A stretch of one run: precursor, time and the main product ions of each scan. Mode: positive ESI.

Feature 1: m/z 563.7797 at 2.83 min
91.0388 ... 591
136.0733 ... 702
147.0760 ... 2475
153.1038 ... 780
181.0981 ... 767
209.1281 ... 663
227.1057 ... 513
233.1284 ... 663
244.1289 ... 9999
245.1307 ... 1598
246.1370 ... 897
261.1177 ... 494
280.1653 ... 637
377.2173 ... 1611
389.2213 ... 1033
407.2070 ... 552
504.2245 ... 526

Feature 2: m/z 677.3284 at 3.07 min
129.0653 ... 602
148.0586 ... 1363
173.1266 ... 1557
187.1064 ... 1282
187.1428 ... 9999
188.1454 ... 1212
215.1007 ... 1248
215.1373 ... 7641
216.1413 ... 1087
217.0812 ... 3908
247.1273 ... 2788
248.1310 ... 1012
288.1523 ... 571
298.1392 ... 535
298.1753 ... 550
312.1553 ... 724
316.1488 ... 2851
316.1850 ... 2007
330.1637 ... 782
399.1848 ... 871
413.1996 ... 1982
417.1928 ... 883
431.2113 ... 6171
432.2150 ... 1950
445.1923 ... 708
463.2001 ... 2097
464.2098 ... 569
484.2698 ... 612
502.2840 ... 2008
503.2898 ... 514
512.2719 ... 1900
513.2760 ... 516
530.2786 ... 3579
531.2812 ... 1178
659.3231 ... 729
677.3324 ... 2863

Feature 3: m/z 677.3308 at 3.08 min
72.0810 ... 444
148.0600 ... 1164
173.1289 ... 511
187.1066 ... 1584
187.1428 ... 9999
188.1461 ... 1012
189.0842 ... 633
215.1050 ... 1216
215.1373 ... 7948
216.1415 ... 1015
217.0795 ... 3386
247.1270 ... 3415
248.1328 ... 441
288.1521 ... 796
298.1741 ... 527
312.1549 ... 383
316.1490 ... 3117
316.1836 ... 1344
317.1507 ... 552
330.1635 ... 803
362.1541 ... 760
399.1854 ... 970
413.1997 ... 1369
417.1978 ... 726
431.2118 ... 5195
432.2142 ... 1350
445.1886 ... 397
463.2018 ... 1686
464.2083 ... 482
502.2841 ... 1894
503.2883 ... 566
512.2686 ... 1597
530.2806 ... 2590
531.2839 ... 864
659.3218 ... 774
677.3315 ... 2561

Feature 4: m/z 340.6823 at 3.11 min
84.0811 ... 1125
86.0961 ... 255
103.0534 ... 1043
120.0799 ... 9999
121.0832 ... 832
129.1014 ... 5761
130.1049 ... 410
157.0581 ... 372
175.0700 ... 248
209.0916 ... 396
226.1164 ... 1088
244.1272 ... 626
313.1490 ... 201
331.1592 ... 208

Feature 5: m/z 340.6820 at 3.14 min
84.0811 ... 1254
86.0966 ... 255
103.0536 ... 1203
120.0798 ... 9999
121.0833 ... 825
129.1012 ... 5971
130.1029 ... 394
157.0598 ... 425
175.0705 ... 248
184.1059 ... 244
209.0892 ... 516
226.1170 ... 1223
244.1266 ... 543
313.1483 ... 238
331.1602 ... 212

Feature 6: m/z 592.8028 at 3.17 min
84.0446 ... 1642
101.0703 ... 1473
110.0709 ... 2939
129.1013 ... 3034
130.0488 ... 6557
147.0748 ... 9999
170.0434 ... 1294
213.0851 ... 1149
217.1313 ... 2778
226.1165 ... 1682
230.1118 ... 1528
231.0962 ... 1538
235.1171 ... 1976
244.1269 ... 2925
245.1265 ... 2712
248.1217 ... 7660
251.1483 ... 1304
316.1631 ... 2590
333.1898 ... 950
339.2001 ... 3029
355.7004 ... 2313
356.2041 ... 1205
357.2103 ... 1468
358.1690 ... 965
364.1739 ... 1411
381.1871 ... 1023
407.2371 ... 1130
413.7288 ... 1001
444.2208 ... 1717
466.2739 ... 5092
467.2756 ... 1651
494.2690 ... 9701
495.2710 ... 2656
519.7684 ... 1056
584.2917 ... 1354
592.8024 ... 3100

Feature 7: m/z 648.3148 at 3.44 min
101.0699 ... 1638
110.0701 ... 1758
129.1013 ... 2081
130.0481 ... 5361
147.0743 ... 9999
170.0421 ... 1094
213.0830 ... 945
217.1310 ... 2160
230.1104 ... 1965
231.0945 ... 1238
235.1163 ... 1046
245.1250 ... 2019
248.1207 ... 8007
249.1233 ... 856
316.1606 ... 1565
355.1565 ... 962
358.1668 ... 1247
411.2134 ... 3366
411.7149 ... 1865
425.2134 ... 1129
440.2458 ... 1262
444.2203 ... 1811
450.2285 ... 2807
460.7267 ... 1050
468.2404 ... 2297
469.2431 ... 1631
524.7569 ... 1203
575.2809 ... 1288
577.3010 ... 5371
578.3067 ... 2031
605.2964 ... 9955
606.2992 ... 2834
639.3089 ... 1446
639.8069 ... 1683
640.3040 ... 869
648.3148 ... 6762

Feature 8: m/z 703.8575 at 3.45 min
147.0744 ... 1174
227.0996 ... 362
244.1258 ... 9999
245.1290 ... 1294
294.1049 ... 323
440.2448 ... 337
580.8114 ... 1277
581.3148 ... 1098
581.8145 ... 352
595.8165 ... 882
596.3157 ... 763
596.8217 ... 217
608.2966 ... 263
613.8281 ... 230
638.3067 ... 202

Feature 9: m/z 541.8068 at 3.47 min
70.0653 ... 438
105.0643 ... 387
129.1003 ... 784
130.0482 ... 763
147.0743 ... 3518
148.0773 ... 230
169.1314 ... 265
198.1211 ... 296
216.0948 ... 1412
216.1313 ... 1323
227.0995 ... 879
244.1257 ... 9999
245.1288 ... 1344
297.1872 ... 220
303.1256 ... 603
431.2196 ... 439
502.2917 ... 255
512.2767 ... 699
513.2758 ... 220
530.2858 ... 1346
531.2898 ... 395

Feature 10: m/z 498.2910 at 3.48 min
70.0656 ... 862
84.0805 ... 317
86.0956 ... 292
101.0688 ... 313
129.1000 ... 2534
130.0479 ... 1327
147.0738 ... 4831
148.0767 ... 419
169.1310 ... 633
170.0891 ... 421
181.1318 ... 319
183.1473 ... 404
197.1263 ... 358
198.0840 ... 719
199.0683 ... 323
216.0949 ... 495
216.1307 ... 537
227.0991 ... 1316
244.1254 ... 9999
245.1289 ... 1543
297.1891 ... 372
325.1835 ... 315
326.1786 ... 1233
327.1674 ... 450
344.1886 ... 551
396.2137 ... 315
398.2366 ... 452
407.2353 ... 315
408.2183 ... 471
423.2339 ... 332
424.2149 ... 519
425.2447 ... 690
426.2300 ... 669
440.2476 ... 354
443.2570 ... 1147
495.2876 ... 348

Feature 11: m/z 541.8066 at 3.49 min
70.0654 ... 528
84.0800 ... 253
105.0643 ... 467
129.1004 ... 1014
130.0476 ... 874
147.0741 ... 3698
148.0769 ... 260
169.1313 ... 261
181.0592 ... 227
183.1466 ... 211
197.1256 ... 217
198.1210 ... 339
199.0684 ... 230
216.0950 ... 1546
216.1314 ... 1431
217.1353 ... 210
227.0994 ... 995
244.1256 ... 9999
245.1282 ... 1271
297.1872 ... 210
303.1255 ... 649
431.2194 ... 412
502.2917 ... 270
512.2746 ... 676
528.2706 ... 205
530.2856 ... 1435
531.2899 ... 388

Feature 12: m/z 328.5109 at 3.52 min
70.0658 ... 353
84.0803 ... 1250
98.0594 ... 261
103.0528 ... 876
112.0857 ... 1182
115.0847 ... 240
120.0788 ... 9999
121.0815 ... 756
129.1007 ... 5205
130.1033 ... 317
140.0802 ... 316
157.0595 ... 241
157.1054 ... 1551
172.1096 ... 1014
184.1064 ... 404
200.1042 ... 301
209.0872 ... 611
217.1305 ... 1382
218.1331 ... 228
226.1158 ... 1196
244.1285 ... 540
245.1251 ... 443
259.1514 ... 1548
260.1555 ... 213
276.1776 ... 3327
277.1805 ... 506
304.1721 ... 1120

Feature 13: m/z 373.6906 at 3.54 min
83.0607 ... 487
86.0957 ... 2412
107.0487 ... 267
110.0695 ... 9999
111.0730 ... 448
119.0468 ... 322
122.0693 ... 294
132.1009 ... 2064
133.1016 ... 267
135.0677 ... 338
136.0735 ... 1576
143.1160 ... 1982
148.0741 ... 655
152.0813 ... 394
179.0905 ... 1108
180.0754 ... 317
189.1197 ... 433
197.0997 ... 729
200.1104 ... 462
207.0849 ... 813
223.1056 ... 294
224.1105 ... 335
225.0944 ... 1587
228.1177 ... 543
234.1203 ... 501
235.0791 ... 317
245.1385 ... 351
251.1468 ... 771
253.0878 ... 276
261.1544 ... 451
290.1573 ... 1650
291.1581 ... 367
308.1687 ... 1914
340.1381 ... 458
360.1612 ... 383
367.2012 ... 274

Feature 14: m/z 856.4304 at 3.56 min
155.0788 ... 344
186.1209 ... 709
214.1152 ... 544
247.1266 ... 251
256.1256 ... 330
284.1201 ... 3852
285.1227 ... 587
300.1509 ... 202
369.2081 ... 1462
370.2128 ... 348
397.2033 ... 4318
398.2057 ... 947
399.2126 ... 208
468.2758 ... 526
496.2704 ... 2164
497.2310 ... 673
497.2724 ... 596
582.3190 ... 217
610.3116 ... 1097
611.3126 ... 433
625.3098 ... 280
643.3216 ... 9999
644.3246 ... 3464
645.3264 ... 700
709.3785 ... 834
710.3798 ... 329
856.4290 ... 2778

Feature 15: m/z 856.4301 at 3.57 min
155.0797 ... 325
186.1196 ... 606
214.1160 ... 494
247.1258 ... 212
256.1256 ... 290
284.1202 ... 4099
285.1224 ... 596
300.1494 ... 224
369.2076 ... 1411
370.2102 ... 286
397.2035 ... 4345
398.2054 ... 1006
468.2762 ... 427
496.2699 ... 2214
497.2305 ... 622
497.2703 ... 600
582.3179 ... 262
610.3107 ... 1158
611.3133 ... 393
625.3095 ... 266
643.3212 ... 9999
644.3235 ... 3374
645.3251 ... 763
709.3774 ... 772
710.3810 ... 333
856.4303 ... 2739

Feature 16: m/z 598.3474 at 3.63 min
70.0657 ... 215
86.0946 ... 247
101.0699 ... 211
129.1011 ... 319
130.0483 ... 357
147.0740 ... 2407
216.0944 ... 382
216.1315 ... 394
227.0993 ... 760
244.1255 ... 9999
245.1285 ... 1293
311.1667 ... 417
416.2094 ... 312
544.3021 ... 350

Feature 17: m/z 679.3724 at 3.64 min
70.0653 ... 328
129.1010 ... 236
130.0477 ... 287
147.0742 ... 2129
169.1311 ... 286
216.0939 ... 260
216.1302 ... 225
226.1135 ... 412
227.0994 ... 592
230.1356 ... 460
244.1257 ... 9999
245.1278 ... 1367
246.1326 ... 224
309.1396 ... 207
407.1882 ... 266
425.2441 ... 279
440.2440 ... 267
524.3107 ... 274
530.2869 ... 209
539.2391 ... 227
637.3516 ... 589
637.8488 ... 296
643.3651 ... 301
652.3589 ... 529
652.8614 ... 482
653.3629 ... 366
661.3665 ... 254

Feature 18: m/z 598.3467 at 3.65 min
70.0658 ... 438
86.0961 ... 636
101.0686 ... 534
110.0705 ... 248
129.0995 ... 453
130.0483 ... 410
131.1147 ... 351
147.0737 ... 2293
173.1250 ... 203
201.1208 ... 277
216.0950 ... 421
216.1308 ... 378
217.1150 ... 1202
225.1222 ... 215
227.0985 ... 767
242.1465 ... 337
244.1249 ... 9999
245.1279 ... 1177
246.1290 ... 245
266.1191 ... 236
311.1678 ... 435
314.1668 ... 929
326.1735 ... 207
329.1737 ... 384
363.1720 ... 243
416.2081 ... 326
516.7173 ... 212
544.3079 ... 236
559.2634 ... 280

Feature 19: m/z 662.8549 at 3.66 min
70.0655 ... 286
113.0676 ... 298
141.0640 ... 898
158.0900 ... 5248
159.0911 ... 314
183.1461 ... 2793
184.1501 ... 286
186.0845 ... 9999
187.0870 ... 431
199.1012 ... 369
211.1414 ... 1893
215.1376 ... 457
226.1154 ... 1877
244.1230 ... 547
245.1056 ... 547
257.1557 ... 604
267.1399 ... 970
268.1252 ... 1500
268.1581 ... 452
269.1202 ... 335
285.1514 ... 5800
286.1506 ... 1063
294.1771 ... 413
312.1876 ... 1832
313.1920 ... 496
365.1953 ... 383
365.6973 ... 289
401.1718 ... 289
415.7139 ... 633
418.2029 ... 397
511.7781 ... 489
520.7814 ... 2329
521.2854 ... 1857
521.7786 ... 383
570.8270 ... 319
622.0214 ... 1944

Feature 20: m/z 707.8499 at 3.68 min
70.0652 ... 871
130.0473 ... 1279
136.0734 ... 992
143.1152 ... 4689
144.1205 ... 472
147.0740 ... 3454
171.1095 ... 1573
183.1464 ... 839
211.1410 ... 546
233.1244 ... 9999
234.1272 ... 1442
260.1546 ... 448
261.1190 ... 3535
262.1259 ... 498
268.1630 ... 970
357.2084 ... 1804
358.2105 ... 410
363.1673 ... 1243
363.6702 ... 390
379.1779 ... 575
444.7014 ... 847
445.1986 ... 579
480.2133 ... 466
492.7433 ... 2951
493.2377 ... 1752
493.7380 ... 879
497.2383 ... 484
549.7631 ... 693
550.2648 ... 530
574.2737 ... 444
600.2833 ... 404
622.7994 ... 7509
623.3008 ... 6244
623.8010 ... 2263
624.3033 ... 707
628.2778 ... 911

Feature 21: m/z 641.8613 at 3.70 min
70.0646 ... 265
86.0955 ... 286
129.1004 ... 241
130.0478 ... 412
147.0742 ... 2424
173.1254 ... 1411
201.1195 ... 725
216.0949 ... 468
216.1306 ... 370
227.0981 ... 595
244.1252 ... 9999
245.1273 ... 1387
288.1518 ... 223
303.1254 ... 274
398.1984 ... 241
416.2097 ... 209
440.2411 ... 202
503.2392 ... 400
631.3373 ... 305

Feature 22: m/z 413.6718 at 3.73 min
86.0951 ... 3501
110.0695 ... 9999
111.0703 ... 568
132.0994 ... 3161
136.0729 ... 2407
143.1153 ... 2379
148.0737 ... 1174
155.1140 ... 549
160.0737 ... 507
166.0586 ... 726
178.1317 ... 468
179.0912 ... 2218
188.0677 ... 912
189.1181 ... 816
206.0894 ... 851
207.0836 ... 3305
223.1515 ... 456
224.1126 ... 1164
233.0897 ... 523
234.1209 ... 555
235.0782 ... 580
251.1471 ... 1245
257.1291 ... 761
285.1387 ... 1333
290.1542 ... 2863
291.1566 ... 474
305.0600 ... 812
308.1649 ... 1357
320.1612 ... 706
342.1512 ... 3779
343.1555 ... 731
352.1325 ... 765
377.1869 ... 2478
378.1926 ... 749
387.1699 ... 545
389.1856 ... 507

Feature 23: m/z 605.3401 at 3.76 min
86.0957 ... 1881
159.1099 ... 8070
160.1126 ... 564
173.1250 ... 3506
183.1100 ... 630
187.1044 ... 9999
188.1082 ... 1055
201.1198 ... 5663
202.1230 ... 669
219.1303 ... 2229
255.1660 ... 793
256.1257 ... 384
270.1400 ... 505
282.1750 ... 710
288.1498 ... 924
296.1917 ... 1815
300.1866 ... 4223
301.1900 ... 663
306.1611 ... 1172
314.2033 ... 417
351.1964 ... 620
359.2215 ... 410
369.2067 ... 5507
370.2092 ... 1063
383.2233 ... 392
387.2173 ... 3259
388.2205 ... 648
401.2318 ... 637
419.2443 ... 1191
454.2961 ... 422
464.2791 ... 473
472.3057 ... 465
482.2891 ... 1819
483.2910 ... 472
500.3005 ... 535
605.3379 ... 601

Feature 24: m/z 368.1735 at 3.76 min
86.0945 ... 498
93.0427 ... 362
103.0533 ... 331
104.0519 ... 829
110.0694 ... 9999
111.0723 ... 573
120.0781 ... 4150
121.0837 ... 370
133.0299 ... 1274
138.0637 ... 484
150.0562 ... 1418
156.0722 ... 317
162.0986 ... 464
166.0584 ... 1009
207.1211 ... 4123
208.1255 ... 328
217.1040 ... 1196
221.1244 ... 309
223.1515 ... 417
235.1148 ... 7270
236.1204 ... 476
249.1181 ... 331
251.1466 ... 264
259.1032 ... 222
263.1098 ... 245
273.1000 ... 239
285.1010 ... 231
290.1522 ... 932
320.1669 ... 289
326.1663 ... 1182
327.1720 ... 231
332.1711 ... 256
336.1462 ... 434
338.1759 ... 398
354.1611 ... 4314
355.1655 ... 1177

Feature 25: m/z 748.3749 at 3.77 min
136.0729 ... 3095
137.0762 ... 266
169.1301 ... 2751
170.1331 ... 255
181.0937 ... 1953
182.0975 ... 222
197.1248 ... 4052
198.1272 ... 431
209.0885 ... 459
227.0980 ... 313
231.1660 ... 1708
258.1030 ... 668
264.1301 ... 522
275.0982 ... 707
280.1607 ... 724
292.1238 ... 4658
293.1274 ... 723
308.1547 ... 284
315.1397 ... 294
326.1651 ... 433
328.2170 ... 9999
329.2202 ... 1833
338.1278 ... 345
404.1381 ... 408
421.1645 ... 3557
422.1681 ... 789
439.2473 ... 665
457.2577 ... 2422
458.2603 ... 637
518.2148 ... 506
589.2870 ... 257
617.2818 ... 883
618.2839 ... 346
730.3630 ... 228
731.3541 ... 225
748.3745 ... 2383

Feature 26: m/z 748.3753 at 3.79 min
136.0733 ... 3669
137.0763 ... 306
169.1305 ... 3025
170.1336 ... 355
181.0940 ... 2207
182.0964 ... 215
197.1249 ... 4157
198.1286 ... 513
209.0877 ... 567
227.0978 ... 399
231.1657 ... 1866
232.1697 ... 256
258.1049 ... 721
264.1297 ... 507
275.0975 ... 975
280.1594 ... 768
292.1240 ... 5668
293.1270 ... 884
308.1558 ... 333
310.2072 ... 254
326.1645 ... 501
328.2166 ... 9999
329.2192 ... 2037
338.1310 ... 313
355.1530 ... 216
404.1381 ... 554
421.1653 ... 3816
422.1665 ... 799
439.2485 ... 668
457.2568 ... 2303
458.2625 ... 628
501.1876 ... 290
518.2136 ... 520
617.2817 ... 808
618.2847 ... 286
748.3736 ... 2229

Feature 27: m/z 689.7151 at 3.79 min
101.0701 ... 1182
129.0996 ... 3496
130.0465 ... 1141
132.0726 ... 1473
132.0998 ... 2164
147.0735 ... 2717
173.1252 ... 2915
197.1254 ... 1269
201.1056 ... 1295
226.0796 ... 1278
226.1149 ... 1359
229.0974 ... 2364
239.1457 ... 2373
240.1296 ... 3029
243.1051 ... 2922
243.1280 ... 2751
244.1246 ... 9999
245.1267 ... 1793
257.1562 ... 1324
258.1034 ... 1351
271.1344 ... 1180
342.1752 ... 1221
354.2068 ... 1402
355.1184 ... 1177
369.1704 ... 1814
371.1863 ... 1494
372.1451 ... 1854
386.1962 ... 3569
399.1954 ... 2459
486.2072 ... 1190
503.2367 ... 1277
524.3130 ... 1216
528.2339 ... 1362
597.2640 ... 1481
684.3392 ... 1516
684.8411 ... 1406

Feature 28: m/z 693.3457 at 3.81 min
86.0953 ... 3132
101.0688 ... 3396
129.0999 ... 7704
132.0744 ... 4253
132.0981 ... 4494
157.0952 ... 3117
197.1261 ... 2993
201.1034 ... 3518
226.0773 ... 4541
229.0959 ... 4606
230.1078 ... 2778
239.1454 ... 7841
240.1304 ... 8944
243.1049 ... 8373
243.1297 ... 9979
244.1249 ... 7338
257.1567 ... 3091
258.1039 ... 3806
271.1370 ... 2296
340.1273 ... 2685
342.1775 ... 4582
351.1602 ... 2707
355.1194 ... 2512
368.1877 ... 2861
369.1727 ... 4448
371.1839 ... 3774
372.1471 ... 4575
386.1954 ... 9999
389.1980 ... 2373
399.1944 ... 5971
486.2168 ... 2898
528.2355 ... 2676
597.2537 ... 2502
628.3000 ... 2459
684.8394 ... 4401
693.3462 ... 5761

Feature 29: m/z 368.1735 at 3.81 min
83.0576 ... 550
86.0947 ... 320
93.0434 ... 331
103.0519 ... 579
104.0528 ... 936
110.0690 ... 9999
111.0722 ... 1104
120.0780 ... 3747
133.0291 ... 1391
138.0612 ... 495
150.0546 ... 834
162.1004 ... 889
166.0566 ... 1999
178.1307 ... 350
191.1270 ... 368
207.1200 ... 4448
208.1245 ... 470
217.1060 ... 1924
219.1218 ... 320
221.1161 ... 404
223.1516 ... 401
234.1322 ... 368
235.1139 ... 7568
236.1156 ... 768
249.1188 ... 557
251.1443 ... 346
263.1094 ... 346
290.1491 ... 597
302.1593 ... 280
320.1638 ... 528
326.1655 ... 659
336.1499 ... 827
348.1967 ... 335
354.1623 ... 5151
355.1631 ... 521
356.1764 ... 375

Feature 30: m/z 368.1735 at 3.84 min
70.0663 ... 395
83.0607 ... 387
86.0952 ... 497
93.0434 ... 327
103.0519 ... 382
104.0512 ... 1189
110.0696 ... 9999
111.0717 ... 688
120.0789 ... 4316
121.0833 ... 815
133.0310 ... 1015
150.0567 ... 1172
162.0952 ... 552
166.0582 ... 1401
207.1208 ... 4018
208.1135 ... 344
217.1066 ... 1368
223.1541 ... 403
235.1139 ... 6733
236.1179 ... 493
249.1161 ... 471
251.1460 ... 535
263.1062 ... 331
290.1459 ... 578
326.1609 ... 832
327.1636 ... 323
336.1533 ... 425
354.1611 ... 4533
355.1675 ... 1223

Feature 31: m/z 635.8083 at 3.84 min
110.0695 ... 1747
120.0799 ... 447
129.1001 ... 1344
130.0481 ... 723
147.0720 ... 471
192.0616 ... 1258
197.1233 ... 1041
217.1295 ... 478
220.0564 ... 983
225.1183 ... 512
234.1058 ... 416
235.1157 ... 689
244.0903 ... 532
244.1264 ... 556
263.1334 ... 9999
264.1380 ... 1579
382.1766 ... 618
400.1935 ... 768
477.7315 ... 559
494.2583 ... 410
554.7850 ... 2176
555.2850 ... 972
555.7875 ... 481
593.7885 ... 1627
594.2931 ... 727
600.2931 ... 420
602.7885 ... 553
608.7897 ... 2357
609.2932 ... 2009
609.8017 ... 986
617.7991 ... 962
618.2970 ... 1112
618.7919 ... 471
626.8049 ... 1754
627.3030 ... 2180
627.8020 ... 539

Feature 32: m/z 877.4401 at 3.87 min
173.1259 ... 2071
187.1413 ... 1572
201.1208 ... 3830
215.1364 ... 3296
247.1259 ... 2103
284.1563 ... 7216
302.1670 ... 9999
303.1703 ... 1434
316.1459 ... 2007
316.1823 ... 1465
330.1618 ... 1617
397.2402 ... 6567
398.2414 ... 1391
413.1980 ... 1466
415.2498 ... 3410
429.2268 ... 1290
431.2083 ... 3586
463.1977 ... 3081
480.2762 ... 1273
498.2849 ... 3054
516.2958 ... 4235
517.3014 ... 1202
530.2754 ... 1609
576.2797 ... 1892
599.2960 ... 1383
613.3113 ... 3466
614.3156 ... 1312
631.3215 ... 7006
632.3260 ... 2423
677.3296 ... 1589
712.3788 ... 3974
713.3816 ... 1549
730.3892 ... 6943
731.3922 ... 2401
859.4293 ... 1334
877.4391 ... 9672

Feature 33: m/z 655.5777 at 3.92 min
102.0571 ... 2225
110.0688 ... 1426
120.0801 ... 1938
129.1021 ... 3637
130.0506 ... 9999
136.0765 ... 1719
147.0768 ... 8871
155.0810 ... 1252
169.1338 ... 2593
175.0903 ... 3923
198.1136 ... 1505
199.0732 ... 2065
203.0870 ... 2832
216.0971 ... 1199
216.1247 ... 2539
217.0834 ... 4038
217.1340 ... 5854
226.1547 ... 5717
231.1040 ... 1393
231.1244 ... 2145
234.1105 ... 5478
245.1311 ... 3171
266.1617 ... 2025
270.1198 ... 2464
313.1515 ... 1285
326.1732 ... 2265
328.1684 ... 4104
329.1693 ... 1092
343.1647 ... 1199
361.1714 ... 1172
504.2473 ... 1206
547.2834 ... 1385
599.3034 ... 1285
634.3420 ... 2851
635.3420 ... 1578
637.9923 ... 1326

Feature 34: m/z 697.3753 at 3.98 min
86.0965 ... 1108
129.1022 ... 951
147.0726 ... 475
175.1151 ... 1348
198.1222 ... 711
201.1227 ... 4362
202.1275 ... 997
215.1400 ... 785
226.1189 ... 752
229.1170 ... 893
288.1998 ... 550
311.2071 ... 513
387.2710 ... 1228
450.2309 ... 480
477.7882 ... 959
478.2938 ... 988
491.7889 ... 1782
492.2864 ... 839
500.3512 ... 803
501.3568 ... 637
534.3300 ... 1555
534.8307 ... 1749
535.3288 ... 496
590.8754 ... 2154
591.3741 ... 806
591.8684 ... 538
628.4130 ... 1811
639.3808 ... 575
639.8828 ... 1100
640.3714 ... 542
640.8856 ... 475
648.3873 ... 9999
648.8890 ... 6513
649.3913 ... 3134
649.8840 ... 678
697.3744 ... 5663

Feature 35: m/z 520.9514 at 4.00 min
70.0660 ... 428
86.0960 ... 921
120.0800 ... 533
129.1012 ... 953
132.1015 ... 777
136.0757 ... 341
143.1165 ... 289
159.1123 ... 9999
160.1143 ... 733
171.1121 ... 222
173.1277 ... 2008
174.1303 ... 272
183.1113 ... 224
185.1656 ... 456
186.1238 ... 352
187.1070 ... 8344
188.1067 ... 746
199.1064 ... 420
201.1224 ... 3444
202.1254 ... 652
217.1332 ... 978
219.1331 ... 5097
220.1319 ... 254
227.1019 ... 456
229.1168 ... 401
245.1299 ... 280
255.1695 ... 316
282.1794 ... 226
300.1899 ... 2394
301.1935 ... 394
314.2074 ... 816
326.1683 ... 447
332.2162 ... 1658
333.2141 ... 248
369.2091 ... 531
387.2205 ... 756

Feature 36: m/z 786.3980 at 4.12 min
120.0809 ... 859
129.1020 ... 1372
132.0767 ... 2590
136.0752 ... 884
187.1077 ... 1949
200.1397 ... 438
209.0551 ... 450
215.1138 ... 762
217.1336 ... 887
226.0820 ... 2043
233.1283 ... 1959
235.1438 ... 679
243.1087 ... 9999
244.1263 ... 2607
245.1287 ... 834
261.1232 ... 2727
315.2024 ... 892
345.1564 ... 473
358.1769 ... 462
363.2018 ... 551
373.1510 ... 1206
390.1775 ... 7802
391.1804 ... 1752
424.1878 ... 2131
425.1907 ... 547
495.2245 ... 1507
496.2275 ... 509
503.2615 ... 1629
504.2654 ... 527
521.2409 ... 594
623.3199 ... 1722
624.3236 ... 614
652.3434 ... 701
652.8463 ... 615
755.3406 ... 718
786.3936 ... 482

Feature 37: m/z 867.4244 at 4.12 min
129.1024 ... 9999
136.0759 ... 3523
187.1076 ... 7480
200.1383 ... 2578
210.0871 ... 2154
233.1288 ... 3645
243.1075 ... 4350
244.1285 ... 5844
258.1087 ... 1858
261.1238 ... 4917
315.2030 ... 4033
321.1201 ... 4484
333.1201 ... 4187
351.1300 ... 5688
361.1767 ... 1761
369.1414 ... 4543
390.1774 ... 3659
424.1872 ... 5263
468.1897 ... 3813
480.1906 ... 2319
495.2242 ... 3257
498.2006 ... 5849
499.1957 ... 1861
516.2090 ... 3188
581.2750 ... 3774
611.2812 ... 4443
612.2843 ... 2165
623.3164 ... 3564
755.3435 ... 2189
809.4167 ... 2766
825.4039 ... 4018
825.9051 ... 3335
826.4052 ... 2074
840.4081 ... 5000
840.9115 ... 6874
841.4121 ... 3706

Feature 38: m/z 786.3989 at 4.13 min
120.0811 ... 895
129.1026 ... 1435
132.0767 ... 2912
136.0757 ... 1388
147.0764 ... 503
187.1074 ... 1891
200.1394 ... 612
209.0559 ... 462
215.1141 ... 884
217.1329 ... 1236
226.0827 ... 2048
233.1285 ... 2065
235.1439 ... 947
243.1088 ... 9999
244.1272 ... 3437
245.1282 ... 1145
261.1230 ... 3471
262.1270 ... 557
263.1375 ... 723
315.2041 ... 829
345.1543 ... 524
358.1763 ... 477
373.1516 ... 1305
390.1777 ... 6796
391.1800 ... 1544
424.1874 ... 2333
425.1904 ... 536
495.2236 ... 1514
503.2619 ... 1268
521.2418 ... 608
623.3196 ... 1417
624.3227 ... 606
652.3422 ... 699
652.8439 ... 677
684.3035 ... 478
755.3425 ... 629

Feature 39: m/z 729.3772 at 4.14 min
120.0803 ... 1359
129.1021 ... 4294
136.0741 ... 2069
147.0764 ... 1013
187.1066 ... 6122
200.1395 ... 1155
203.1191 ... 1371
230.1287 ... 1413
231.1120 ... 5317
232.1166 ... 1044
233.1276 ... 6869
234.1285 ... 1476
248.1384 ... 9999
249.1413 ... 984
258.1234 ... 2352
259.1077 ... 1540
261.1230 ... 7489
262.1272 ... 1001
276.1343 ... 8163
277.1375 ... 1459
315.2052 ... 1788
358.1777 ... 1101
363.2052 ... 1144
371.2066 ... 1748
372.1917 ... 1964
389.2177 ... 5278
390.2243 ... 1155
405.2111 ... 999
424.1866 ... 4494
425.1897 ... 1326
495.2257 ... 3525
521.2383 ... 1225
535.2726 ... 1393
623.3160 ... 2500
624.3256 ... 1506
720.3677 ... 1390

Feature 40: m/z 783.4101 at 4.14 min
120.0812 ... 1103
129.1019 ... 1158
132.0764 ... 2453
136.0761 ... 1728
147.0772 ... 700
187.1090 ... 1449
200.1390 ... 504
209.0553 ... 587
215.1145 ... 873
217.1344 ... 1714
226.0827 ... 2095
233.1280 ... 2031
235.1431 ... 1067
243.1089 ... 9999
244.1285 ... 4367
245.1295 ... 1680
261.1241 ... 2783
262.1249 ... 507
263.1376 ... 968
315.2015 ... 775
345.1565 ... 494
363.2042 ... 700
373.1506 ... 1288
390.1776 ... 7065
391.1814 ... 1007
424.1877 ... 2032
425.1893 ... 546
495.2253 ... 1666
503.2602 ... 1388
521.2411 ... 837
530.2817 ... 532
623.3212 ... 1568
652.3434 ... 937
652.8433 ... 1033
755.3425 ... 728
781.3962 ... 509

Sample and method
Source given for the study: food fermentation metagenome
Mass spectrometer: maXis
Study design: Global FoodOmics study of food samples including chocolate, tea, egg, dairy and others from a plate of fermented or ethanol-extracted foods. Runs are different food items analysed by LC-MS/MS, plus solvent blanks and standards. The design is a survey of food types rather than a treatment comparison.
Sample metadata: food item: yogurt, plain, fat free; extract: ethanol; material: yogurt_cow; method: C18 RP-UHPLC, positive mode, maXis Impact
Project: GFOP - Food - Plate6 chocolate tea egg
MassIVE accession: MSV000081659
